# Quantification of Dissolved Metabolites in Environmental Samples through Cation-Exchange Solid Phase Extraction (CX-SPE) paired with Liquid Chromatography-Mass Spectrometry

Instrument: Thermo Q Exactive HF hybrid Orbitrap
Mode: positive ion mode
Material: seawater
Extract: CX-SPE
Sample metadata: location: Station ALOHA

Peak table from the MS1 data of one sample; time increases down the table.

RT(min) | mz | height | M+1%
4.46 | 143.118 | 2.9e4 | -
4.46 | 372.961 | 2.6e4 | -
4.46 | 236.128 | 2.4e4 | -
4.46 | 153.077 | 2.3e4 | -
4.46 | 167.118 | 2.1e4 | -
4.46 | 316.175 | 1.8e4 | -
4.46 | 192.123 | 1.8e4 | -
4.46 | 164.118 | 1.8e4 | -
4.46 | 235.108 | 1.7e4 | -
4.47 | 191.129 | 2.3e4 | -
4.49 | 113.084 | 1.7e4 | -
4.51 | 103.087 | 1.1e5 | -
4.51 | 407.050 | 2.3e4 | -
4.51 | 207.124 | 2.3e4 | -
4.51 | 708.512 | 2.1e4 | -
4.51 | 399.347 | 2.0e4 | -
4.51 | 464.993 | 1.9e4 | -
4.51 | 82.066 | 1.8e4 | -
4.52 | 300.202 | 1.9e4 | -
4.52 | 173.092 | 1.8e4 | -
4.52 | 406.204 | 1.7e4 | -
4.52 | 147.055 | 1.7e4 | -
4.54 | 97.040 | 7.1e4 | -
4.54 | 208.119 | 1.8e4 | -
4.55 | 225.033 | 5.9e4 | -
4.55 | 244.118 | 2.1e4 | -
4.55 | 256.264 | 1.9e4 | -
4.57 | 226.122 | 3.3e4 | -
4.57 | 182.118 | 1.9e4 | -
4.58 | 105.045 | 1.3e5 | -
4.58 | 84.045 | 2.5e4 | -
4.58 | 258.243 | 2.0e4 | -
4.58 | 165.139 | 1.8e4 | -
4.60 | 420.121 | 9.3e4 | -
4.60 | 167.045 | 6.3e4 | -
4.60 | 112.051 | 5.4e4 | -
4.60 | 474.144 | 3.2e4 | -
4.60 | 244.264 | 2.6e4 | -
4.60 | 314.179 | 2.6e4 | -
4.60 | 78.956 | 2.3e4 | -
4.60 | 663.453 | 2.1e4 | -
4.60 | 131.082 | 2.1e4 | -
4.62 | 467.147 | 2.6e4 | -
4.62 | 485.063 | 2.1e4 | -
4.62 | 255.207 | 1.9e4 | -
4.62 | 318.301 | 1.9e4 | -
4.62 | 186.113 | 1.8e4 | -
4.63 | 277.155 | 2.2e4 | -
4.63 | 224.128 | 1.9e4 | -
4.63 | 410.374 | 1.8e4 | -
4.65 | 384.157 | 4.6e4 | -
4.65 | 162.103 | 3.3e4 | -
4.65 | 177.113 | 2.1e4 | -
4.65 | 172.133 | 2.0e4 | -
4.66 | 289.176 | 1.8e4 | -
4.68 | 405.135 | 3.8e4 | -
4.68 | 194.129 | 2.4e4 | -
4.68 | 195.076 | 2.0e4 | -
4.68 | 89.060 | 1.8e4 | -
4.68 | 464.993 | 1.8e4 | -
4.69 | 186.185 | 4.3e4 | -
4.69 | 152.071 | 3.7e4 | -
4.69 | 288.144 | 2.4e4 | -
4.69 | 355.102 | 2.4e4 | -
4.69 | 123.081 | 2.4e4 | -
4.69 | 439.211 | 2.1e4 | -
4.69 | 232.062 | 2.0e4 | -
4.69 | 616.223 | 2.0e4 | -
4.69 | 352.260 | 1.8e4 | -
4.71 | 127.073 | 1.1e5 | -
4.71 | 405.200 | 8.1e4 | -
4.71 | 245.113 | 2.9e4 | -
4.71 | 445.667 | 2.9e4 | -
4.71 | 219.134 | 2.1e4 | -
4.71 | 308.197 | 2.0e4 | -
4.71 | 340.123 | 2.0e4 | -
4.71 | 506.040 | 1.9e4 | -
4.73 | 213.094 | 1.3e5 | -
4.73 | 120.102 | 2.8e4 | -
4.73 | 416.020 | 2.0e4 | -
4.74 | 173.071 | 2.4e4 | -
4.74 | 216.124 | 2.3e4 | -
4.74 | 275.104 | 1.8e4 | -
4.74 | 235.108 | 1.7e4 | -
4.76 | 105.045 | 1.2e5 | -
4.76 | 512.504 | 3.0e4 | -
4.76 | 399.347 | 2.4e4 | -
4.76 | 261.160 | 2.3e4 | -
4.76 | 398.265 | 2.3e4 | -
4.76 | 192.102 | 2.3e4 | -
4.76 | 227.070 | 2.2e4 | -
4.76 | 210.185 | 2.1e4 | -
4.76 | 245.079 | 2.0e4 | -
4.76 | 214.180 | 1.8e4 | -
4.76 | 161.096 | 1.7e4 | -
4.77 | 503.124 | 5.4e4 | -
4.77 | 384.016 | 2.7e4 | -
4.77 | 346.118 | 2.6e4 | -
4.77 | 251.055 | 2.5e4 | -
4.77 | 198.149 | 2.5e4 | -
